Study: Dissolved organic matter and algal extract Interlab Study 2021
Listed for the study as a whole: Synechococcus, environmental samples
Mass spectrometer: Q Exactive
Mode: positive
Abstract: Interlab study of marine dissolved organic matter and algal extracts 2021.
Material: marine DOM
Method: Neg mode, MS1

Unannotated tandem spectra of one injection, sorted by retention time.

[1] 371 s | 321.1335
TOP [over 50%] at m/z 119.0858 145.1012 171.1170 173.0961 187.1118 201.0906 215.1068 229.1213 243.0998 257.1170 261.1145 275.1289 303.1245 303.1601.

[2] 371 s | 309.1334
TOP [over 50%] at m/z 133.1010 150.0915 161.0964 189.0907 203.1069 217.0857 231.1005 245.1172 258.1125 263.1264 276.1233 278.1384 291.1234 309.1371.

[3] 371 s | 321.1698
TOP [over 50%] at m/z 173.0958 187.1117 201.0910 215.1063 229.1214 243.1004 275.1285 303.1234 303.1557 321.1732.
HIGH [20 to 50%] at m/z 257.1166 257.1541 261.1140 304.1191.

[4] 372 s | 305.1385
TOP [over 50%] at m/z 305.1429.
HIGH [20 to 50%] at m/z 143.0858 145.1013 157.1012 159.1169 171.1164 185.0960 199.1122 203.1060 217.1216 227.1062 245.1144 259.1330 287.1291.

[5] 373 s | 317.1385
TOP [over 50%] at m/z 271.1335 317.1421.
HIGH [20 to 50%] at m/z 119.0858 171.1168 183.1164 211.1122 215.1058 229.1209 243.1366 257.1195 257.1503 271.1693 299.1286 299.1644.

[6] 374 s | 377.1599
TOP [over 50%] at m/z 299.1285 331.1552 359.1503 359.2320 377.1643.
HIGH [20 to 50%] at m/z 158.0602 173.0964 229.1223 253.1239 271.1335 285.1136 313.1436 317.1409 341.1376.

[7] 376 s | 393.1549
TOP [over 50%] at m/z 375.1407 393.1529.
HIGH [20 to 50%] at m/z 215.1073 227.1062 241.1218 255.1015 269.1175 273.1129 287.1283 315.1236 329.1404 333.1350 347.1522 375.1875.

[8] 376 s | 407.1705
TOP [over 50%] at m/z 86.0972 93.0705 95.0496 105.0705 145.1012 241.1217 269.1176 283.1333 329.1384 361.1658 389.1580 407.1742.
HIGH [20 to 50%] at m/z 109.0653 119.0860.

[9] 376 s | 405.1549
TOP [over 50%] at m/z 405.1523.
HIGH [20 to 50%] at m/z 86.0973 105.0704 107.0859 119.0858 135.0807 157.1014 281.1169 285.1488 299.1284 327.1593 345.1344 387.1456 387.1825.

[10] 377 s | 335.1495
TOP [over 50%] at m/z 114.0919 131.1182 229.1222 335.1524.
HIGH [20 to 50%] at m/z 69.0708 173.0966 187.1118 201.0911 215.1066 267.2433 271.1333 275.1289 289.1439 317.1406.

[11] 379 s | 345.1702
TOP [over 50%] at m/z 327.1604 345.1743.
HIGH [20 to 50%] at m/z 211.1133 225.1274 239.1080 253.1228 257.1169 271.1346 281.1544 285.1145 285.1479 299.1292 299.1653.
MID [5 to 20%] at m/z 183.1166.

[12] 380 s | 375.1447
TOP [over 50%] at m/z 241.1230 375.1425.
HIGH [20 to 50%] at m/z 81.0708 93.0705 211.1116 227.1075 229.1222 255.1387 269.1180 301.1451 315.1239 329.1386 329.1764 357.1741.

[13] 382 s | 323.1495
TOP [over 50%] at m/z 159.1169 175.0753 189.0910 203.1067 217.0861 217.1225 231.1007 245.1168 259.1341 263.1260 277.1448 305.1398 323.1530.
HIGH [20 to 50%] at m/z 199.1116.

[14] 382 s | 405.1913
TOP [over 50%] at m/z 405.1972.
HIGH [20 to 50%] at m/z 86.0971 93.0706 107.0860 120.0812 135.0808 253.1217 271.1340 299.1279 313.1435 327.1233 345.1342 359.1486 387.1452.

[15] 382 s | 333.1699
TOP [over 50%] at m/z 109.0654 199.1122 227.1069 241.1224 273.1144 287.1283 287.1646 301.8996 315.1592 333.1728.
HIGH [20 to 50%] at m/z 157.1012 185.0960 213.0909 273.1470.

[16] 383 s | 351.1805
TOP [over 50%] at m/z 173.0959 189.0917 203.1059 213.0904 227.1069 231.1010 245.1175 273.1126 279.9456 305.1387 318.1355 319.1156 333.1334 333.1712.

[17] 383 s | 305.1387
TOP [over 50%] at m/z 259.1325 305.1412.
HIGH [20 to 50%] at m/z 145.1012 157.1014 171.1168 173.0959 185.0962 199.1118 203.1063 217.1218 227.1066 245.1148 287.1292 287.1640.

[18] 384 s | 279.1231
TOP [over 50%] at m/z 159.0806 173.0962 176.1068 201.0909 219.1006 233.1162 279.1254.
HIGH [20 to 50%] at m/z 145.1012 149.0233 177.0910 187.1117 191.1065 215.1069 261.1129.

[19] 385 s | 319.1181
TOP [over 50%] at m/z 157.1012 171.1168 199.1117 213.0912 213.1272 231.1372 241.1234 245.1161 255.1383 259.1341 273.1133 273.1487 301.1441 319.1214.

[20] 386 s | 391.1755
TOP [over 50%] at m/z 149.0234 271.1326 373.1670 391.1804.
HIGH [20 to 50%] at m/z 83.0499 119.0858 189.0914 239.1080 243.1014 299.1288 299.1649 313.1439 331.1561 345.1709.

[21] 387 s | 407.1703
TOP [over 50%] at m/z 86.0971 107.0859 119.0859 135.0804 227.1072 241.1234 269.1175 283.1329 301.1435 329.1391 343.1550 389.1552 389.2783 407.1700.

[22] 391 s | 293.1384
TOP [over 50%] at m/z 173.0962 187.1117 215.1066 233.1152 247.1329 275.1289 293.1411.
HIGH [20 to 50%] at m/z 119.0859 159.0805 159.1168 201.0911 205.1219 229.1214 257.1273.

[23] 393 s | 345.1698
TOP [over 50%] at m/z 345.1733.
HIGH [20 to 50%] at m/z 81.0706 83.0499 95.0860 105.0705 145.1017 158.1175 176.1279 225.1272 285.1138 285.1452 299.1293 299.1652 327.1599.

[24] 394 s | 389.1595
TOP [over 50%] at m/z 109.0654 241.1224 283.1331 329.1396 389.1634.
HIGH [20 to 50%] at m/z 81.0706 93.0707 119.0859 135.0804 199.1117 297.1489 311.1269 343.1547 371.1469.

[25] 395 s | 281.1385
TOP [over 50%] at m/z 109.0651 119.0859 133.1014 161.0961 175.0753 175.1118 189.0908 203.1065 217.1223 221.0793 221.1152 235.1307 263.1291 281.1420.

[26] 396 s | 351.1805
TOP [over 50%] at m/z 157.1012 199.1118 217.1219 227.1062 231.1022 245.1159 273.1123 287.1289 291.1230 305.1390 319.1196 333.1337 333.1702 351.1854.

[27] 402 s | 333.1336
TOP [over 50%] at m/z 157.1014 199.1122 213.0910 227.1068 241.1226 273.1472 287.1279 287.1643 315.1592 333.1368.
HIGH [20 to 50%] at m/z 171.1167 185.0962 213.1275 255.1397.

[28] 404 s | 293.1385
TOP [over 50%] at m/z 101.0602 173.0963 187.1119 215.1064 233.1157 247.1322 275.1291 293.1429.
HIGH [20 to 50%] at m/z 119.0858 145.1012 159.0806 159.1167 205.1225 219.1017.

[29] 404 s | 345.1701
TOP [over 50%] at m/z 345.1741.
HIGH [20 to 50%] at m/z 93.0704 119.0860 158.1178 225.1280 239.1439 257.1176 267.1400 271.1335 285.1154 285.1465 299.1282 299.1646 327.1591.

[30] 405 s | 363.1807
TOP [over 50%] at m/z 363.1860.
HIGH [20 to 50%] at m/z 157.1014 215.1060 229.1223 243.1000 243.1376 257.1154 285.1124 285.1485 299.1647 303.1251 317.1386 331.1201 345.1710.

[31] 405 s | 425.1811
TOP [over 50%] at m/z 109.0653 111.0445 173.0969 215.1072 227.1063 245.1170 269.1172 273.1118 287.1282 297.1130 301.1432 329.1379 347.1490 375.1436.

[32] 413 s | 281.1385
TOP [over 50%] at m/z 107.0860 111.0445 119.0858 123.0807 133.1012 161.0960 175.0754 175.1118 203.1066 221.1153 235.1313 249.1117 263.1275 281.1400.

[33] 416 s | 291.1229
TOP [over 50%] at m/z 69.0707 130.0865 157.1012 171.1170 203.1065 217.1221 231.1007 231.1372 245.1165 245.1538 273.1490 291.1255.
HIGH [20 to 50%] at m/z 185.0962 186.1494.

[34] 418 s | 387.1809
TOP [over 50%] at m/z 81.0705 93.0705 107.0858 341.1750 387.1843.
HIGH [20 to 50%] at m/z 99.0446 105.0705 109.0651 119.0855 121.1018 135.0808 144.1385 145.1012 327.1600.

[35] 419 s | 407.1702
TOP [over 50%] at m/z 93.0704 143.1181 329.1381 390.2190 407.1691.
HIGH [20 to 50%] at m/z 84.0813 107.0859 109.0650 119.0857 241.1227 283.1332 301.1433 347.1492 389.1575.

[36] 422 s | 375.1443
TOP [over 50%] at m/z 93.0707 119.0857 163.0393 227.1068 255.1380 269.1167 269.1527 283.1331 297.1487 315.1273 315.1541 316.1209 329.1752 357.1708.

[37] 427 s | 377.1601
TOP [over 50%] at m/z 299.1280 317.1384 377.1568.
HIGH [20 to 50%] at m/z 93.0701 157.1007 253.1219 257.1172 271.1327 285.1485 299.1646 313.1432 331.1537 345.1365 359.1474.

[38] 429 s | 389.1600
TOP [over 50%] at m/z 329.1385 389.1566.
HIGH [20 to 50%] at m/z 105.0703 107.0857 109.0652 119.0859 241.1238 269.1175 283.1338 297.1127 297.1486 343.1539 371.1439 371.1906.

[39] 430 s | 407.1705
TOP [over 50%] at m/z 107.0860 109.0651 241.1228 269.1177 301.1441 329.1386 389.1568 390.2201 407.1673.
HIGH [20 to 50%] at m/z 119.0857 159.0808 283.1327 347.1489 375.1451.

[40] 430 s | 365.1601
TOP [over 50%] at m/z 245.1175 287.1292 305.1394 319.1552 347.1472 365.1578.
HIGH [20 to 50%] at m/z 83.0499 119.0858 199.1122 203.1069 241.1219 259.1340 269.1176 301.1441.

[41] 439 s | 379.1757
TOP [over 50%] at m/z 255.1377 301.1433 319.1543 361.1642 379.1787.
HIGH [20 to 50%] at m/z 173.0966 213.1280 227.1067 241.1224 259.1332 273.1477 287.1284 315.1585 343.1534.

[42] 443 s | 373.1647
TOP [over 50%] at m/z 373.1632.
HIGH [20 to 50%] at m/z 81.0707 83.0499 93.0705 107.0858 109.0652 123.0805 133.1012 225.1280 253.1249 267.1382 313.1435 327.1587 355.1523.

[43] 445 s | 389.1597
TOP [over 50%] at m/z 105.0704 107.0859 119.0858 123.0810 227.1074 241.1221 255.1382 283.1331 297.1484 329.1393 343.1531 343.1864 371.1462 371.1891.

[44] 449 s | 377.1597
TOP [over 50%] at m/z 299.1279 359.1484 377.1565.
HIGH [20 to 50%] at m/z 119.0857 211.1121 215.1066 229.1220 257.1176 271.1335 285.1133 313.1438 317.1392 331.1540 359.1863.

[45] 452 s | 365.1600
TOP [over 50%] at m/z 213.0914 227.1065 245.1169 259.1326 287.1283 301.1435 305.1389 319.1543 347.1489 365.1573.
HIGH [20 to 50%] at m/z 231.1009 241.1228 273.1133 333.1340.

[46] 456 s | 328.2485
TOP [over 50%] at m/z 158.1176.
HIGH [20 to 50%] at m/z 95.0861 123.0807 140.1070 141.0910 176.1281.
MID [5 to 20%] at m/z 81.0696 98.0607 98.0970 99.0446 99.0809 107.0860 215.1666 311.2216.

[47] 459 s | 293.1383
TOP [over 50%] at m/z 173.0962 187.1119 233.1163 293.1393.
HIGH [20 to 50%] at m/z 145.1012 159.1167 187.0753 201.0910 205.1223 215.1062 233.0810 247.1323 261.1127 275.1290.

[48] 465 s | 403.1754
TOP [over 50%] at m/z 99.0446 403.1718.
HIGH [20 to 50%] at m/z 81.0707 105.0703 109.0652 119.0857 133.1012 135.0806 145.1015 241.1232 325.1435 343.1549 357.1691 385.1593.

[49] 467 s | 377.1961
TOP [over 50%] at m/z 171.1167 173.0961 229.1228 239.1069 243.1380 253.1225 257.1171 271.1327 299.1278 299.1643 317.1388 331.1541 359.1478 359.1886.

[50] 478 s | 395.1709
TOP [over 50%] at m/z 81.0706 95.0861 109.0651 123.0807 157.1006 173.0959 229.1221 243.1013 257.1169 271.1339 303.1231 317.1389 377.1589 395.1672.

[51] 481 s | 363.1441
TOP [over 50%] at m/z 109.0652 145.1014 157.1015 215.1070 229.1230 243.1019 243.1384 257.1544 285.1480 299.1642 303.1594 317.1746 345.1695 363.1422.

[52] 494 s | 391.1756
TOP [over 50%] at m/z 149.0234 313.1435 373.1624 391.1727.
HIGH [20 to 50%] at m/z 95.0861 109.0653 253.1232 267.1378 271.1331 285.1487 313.1797 331.1543 345.1700 359.1495.

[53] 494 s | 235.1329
TOP [over 50%] at m/z 175.1117 235.1314.
HIGH [20 to 50%] at m/z 105.0703 107.0860 119.0858 133.1013 135.0804 147.0805 147.1169 161.0962 175.0754 189.1274 193.1224 217.1222.

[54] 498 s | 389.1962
TOP [over 50%] at m/z 83.0498 93.0706 95.0862 107.0860 119.0858 133.1013 145.1012 159.1169 255.1104 269.1179 269.1545 287.1405 329.1404 371.1874.

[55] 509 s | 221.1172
TOP [over 50%] at m/z 133.1013 161.0961 221.1150.
HIGH [20 to 50%] at m/z 105.0704 119.0858 137.0598 147.0804 147.1169 161.0597 161.1325 175.1118 175.1482 179.1066 203.1066.

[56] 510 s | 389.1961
TOP [over 50%] at m/z 389.2004.
HIGH [20 to 50%] at m/z 83.0498 107.0860 121.0650 121.1016 123.0805 135.0804 145.1011 195.1171 283.1691 311.1648 329.1726 343.1909 371.1848.

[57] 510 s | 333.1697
TOP [over 50%] at m/z 333.1701.
HIGH [20 to 50%] at m/z 119.0858 171.1170 199.1116 213.1275 227.1074 227.1434 241.1227 255.1378 259.1321 273.1491 287.1642 301.1436 315.1592.

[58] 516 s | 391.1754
TOP [over 50%] at m/z 149.0234 313.1435 391.1736.
HIGH [20 to 50%] at m/z 107.0859 109.0652 119.0858 133.1012 267.1379 271.1329 285.1483 299.1277 331.1536 359.1496 373.2089.

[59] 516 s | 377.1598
TOP [over 50%] at m/z 299.1639 317.1387 327.1593 359.1855 377.1580.
HIGH [20 to 50%] at m/z 109.0652 229.1227 243.1382 257.1171 257.1532 271.1696 285.1484 299.1279 341.1747.

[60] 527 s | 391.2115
TOP [over 50%] at m/z 93.0704 95.0861 107.0859 109.0652 119.0859 123.0807 149.0234 225.1279 271.1342 285.1498 299.1300 313.1449 331.1560 359.1517.

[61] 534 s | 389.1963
TOP [over 50%] at m/z 357.1041 389.1996.
HIGH [20 to 50%] at m/z 95.0862 105.0705 107.0861 119.0857 121.1018 123.0807 133.1014 255.1384 297.1488 329.1752 343.1914 371.1849.

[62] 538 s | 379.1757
TOP [over 50%] at m/z 319.1543 379.1727.
HIGH [20 to 50%] at m/z 81.0707 107.0858 109.0653 119.0860 123.0808 227.1070 241.1223 259.1329 287.1281 301.1436 329.1385 347.1483.

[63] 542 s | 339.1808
TOP [over 50%] at m/z 83.0499 95.0861 107.0861 109.0653 109.1016 119.0858 121.1014 123.0807 177.0911 219.1012 233.0805 261.1489 289.1439 307.1547.

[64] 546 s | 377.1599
TOP [over 50%] at m/z 81.0706 95.0860 107.0861 109.0650 119.0858 123.0806 133.1013 137.0597 299.1282 299.1647 345.1678 359.1472 359.1844 377.1573.

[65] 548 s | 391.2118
TOP [over 50%] at m/z 81.0706 95.0860 105.0706 109.0654 119.0859 121.1016 133.1012 149.0235 211.1133 271.1329 285.1487 313.1431 331.1542 373.2018.

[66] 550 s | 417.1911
TOP [over 50%] at m/z 81.0706 95.0860 107.0859 109.0651 417.1872.
HIGH [20 to 50%] at m/z 93.0704 95.0496 99.0448 119.0857 121.1014 123.0806 133.1013 149.0960 157.1010.

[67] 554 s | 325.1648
TOP [over 50%] at m/z 81.0705 83.0499 95.0862 107.0861 109.0653 123.0807 205.1223 215.1064 233.1170 265.1422 325.1679.
HIGH [20 to 50%] at m/z 109.1016 121.1014 137.0597.

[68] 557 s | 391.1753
TOP [over 50%] at m/z 107.0860 123.0807 149.0234 299.1277 313.1435 391.1740.
HIGH [20 to 50%] at m/z 81.0706 93.0706 119.0858 133.1012 157.1012 173.0964 271.1334 331.1540.

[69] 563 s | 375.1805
TOP [over 50%] at m/z 297.1483 315.1589 375.1781.
HIGH [20 to 50%] at m/z 95.0860 109.0652 109.1016 119.0857 121.1014 157.1009 255.1376 269.1536 329.1748 343.1541 357.1684.

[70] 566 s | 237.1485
TOP [over 50%] at m/z 81.0706 83.0499 95.0861 107.0860 111.0445 121.1014 177.0910 177.1274 237.1469.
HIGH [20 to 50%] at m/z 67.0551 93.0705 109.1016 149.0961 179.1067.

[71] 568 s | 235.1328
TOP [over 50%] at m/z 175.1118 235.1316.
HIGH [20 to 50%] at m/z 105.0703 107.0860 119.0858 123.0807 133.1013 147.0806 147.1168 161.0962 175.0756 189.1275 203.1064 217.1227.

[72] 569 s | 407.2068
TOP [over 50%] at m/z 81.0705 95.0860 107.0859 109.0653 119.0860 123.0806 407.2123.
HIGH [20 to 50%] at m/z 83.0498 93.0705 109.1014 121.1015 135.0803 157.1014 329.1743.

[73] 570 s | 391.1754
TOP [over 50%] at m/z 93.0706 95.0861 109.0654 119.0859 149.0234 313.1434 313.1798 391.1726.
HIGH [20 to 50%] at m/z 81.0706 121.1015 123.0809 173.0960 253.1227 350.2310.

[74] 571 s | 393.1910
TOP [over 50%] at m/z 393.1891.
HIGH [20 to 50%] at m/z 81.0706 95.0861 107.0860 109.0650 109.1018 123.0807 133.1008 213.1278 241.1230 315.1589 333.1711 361.1641 375.1799.

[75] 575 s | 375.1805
TOP [over 50%] at m/z 375.1788.
HIGH [20 to 50%] at m/z 81.0707 95.0861 107.0862 109.0651 119.0860 121.1014 123.0808 157.1012 255.1379 297.1487 315.1589 343.1539 357.2103.

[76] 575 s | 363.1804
TOP [over 50%] at m/z 81.0706 95.0861 97.0654 107.0860 109.0652 109.1017 121.1016 123.0807 225.1276 243.1385 285.1486 303.1591 331.1541 363.1789.

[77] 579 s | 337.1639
TOP [over 50%] at m/z 337.1629.
MID [5 to 20%] at m/z 69.0707 81.0706 95.0862 107.0860 109.0651 109.1016 117.0551 123.0808 133.1013 199.1121 217.1221 245.1175 259.1326.

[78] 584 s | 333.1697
TOP [over 50%] at m/z 333.1687.
HIGH [20 to 50%] at m/z 81.0706 95.0861 107.0861 109.1018 119.0858 121.1016 123.0807 171.1171 255.1373 273.1485 301.1435 315.1588 315.1955.

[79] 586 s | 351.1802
TOP [over 50%] at m/z 351.1781.
HIGH [20 to 50%] at m/z 81.0706 95.0861 107.0860 109.0651 109.1015 113.0600 119.0859 121.1015 123.0807 133.1015 231.1375 273.1485 319.1544.

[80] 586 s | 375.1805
TOP [over 50%] at m/z 57.0708 209.1304 293.1862 302.1859 375.1785.
HIGH [20 to 50%] at m/z 95.0862 107.0859 109.0651 109.1015 121.1016 255.1383 297.1483 315.1595 343.1541.

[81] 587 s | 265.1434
TOP [over 50%] at m/z 265.1426.
HIGH [20 to 50%] at m/z 81.0706 95.0861 109.1015 123.0807 137.0960 145.1012 159.1168 187.1118 191.1068 205.1222 233.1171 237.1481 247.1694.

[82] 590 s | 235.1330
TOP [over 50%] at m/z 119.0858 133.1013 175.1118 175.1481 235.1319.
HIGH [20 to 50%] at m/z 95.0861 105.0704 107.0860 121.1014 147.1169 161.0961 161.1325 175.0757 217.1227.

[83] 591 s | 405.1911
TOP [over 50%] at m/z 95.0862 121.1016 212.1184 405.1867.
HIGH [20 to 50%] at m/z 81.0707 93.0705 95.0497 107.0861 109.0653 109.1017 119.0858 123.0807 133.1012 135.0805.

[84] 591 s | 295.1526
TOP [over 50%] at m/z 295.1521.
HIGH [20 to 50%] at m/z 109.1016.
MID [5 to 20%] at m/z 57.0708 69.0707 95.0497 95.0861 107.0860 119.0858 121.1014 123.0806 133.1013 175.1116 221.1165 263.1644.

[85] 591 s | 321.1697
TOP [over 50%] at m/z 321.1679.
HIGH [20 to 50%] at m/z 81.0706 95.0861 107.0860 109.1017 119.0858 123.0808 243.1382 261.1473 289.1800.
MID [5 to 20%] at m/z 121.1013 133.1013 159.1171 303.1590.

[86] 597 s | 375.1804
TOP [over 50%] at m/z 57.0709 302.1859 375.1785.
HIGH [20 to 50%] at m/z 81.0706 93.0705 95.0861 107.0858 109.0653 119.0858 121.1016 209.1310 292.2029 293.1864 315.1591.

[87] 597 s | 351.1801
TOP [over 50%] at m/z 123.0807 351.1783.
HIGH [20 to 50%] at m/z 81.0708 95.0860 107.0859 109.0652 109.1017 119.0858 121.1017 133.1014 137.0962 159.1168 161.0962 319.1549.

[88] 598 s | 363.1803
TOP [over 50%] at m/z 95.0862 121.1014 133.1013 303.1589 363.1788.
HIGH [20 to 50%] at m/z 57.0708 69.0708 93.0705 107.0861 109.0653 109.1016 119.0858 123.0807 285.1484.

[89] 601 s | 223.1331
TOP [over 50%] at m/z 107.0860 121.1015 135.1169 163.1118 191.1066 223.1317.
HIGH [20 to 50%] at m/z 81.0707 93.0705 95.0862 119.0859 135.0807 145.1012 149.0962 149.1326.

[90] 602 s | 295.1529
TOP [over 50%] at m/z 295.1523.
HIGH [20 to 50%] at m/z 81.0707 95.0862 107.0860 109.1016 121.1016 123.0807.
MID [5 to 20%] at m/z 69.0708 119.0858 133.1014 175.1117 263.1642 277.1803 277.2162.

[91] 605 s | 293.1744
TOP [over 50%] at m/z 293.1733.
HIGH [20 to 50%] at m/z 69.0708 81.0706 95.0861 107.0860 109.1016 119.0859 121.1014 123.0807 145.1011 159.1171 215.1426 219.1374 233.1164.
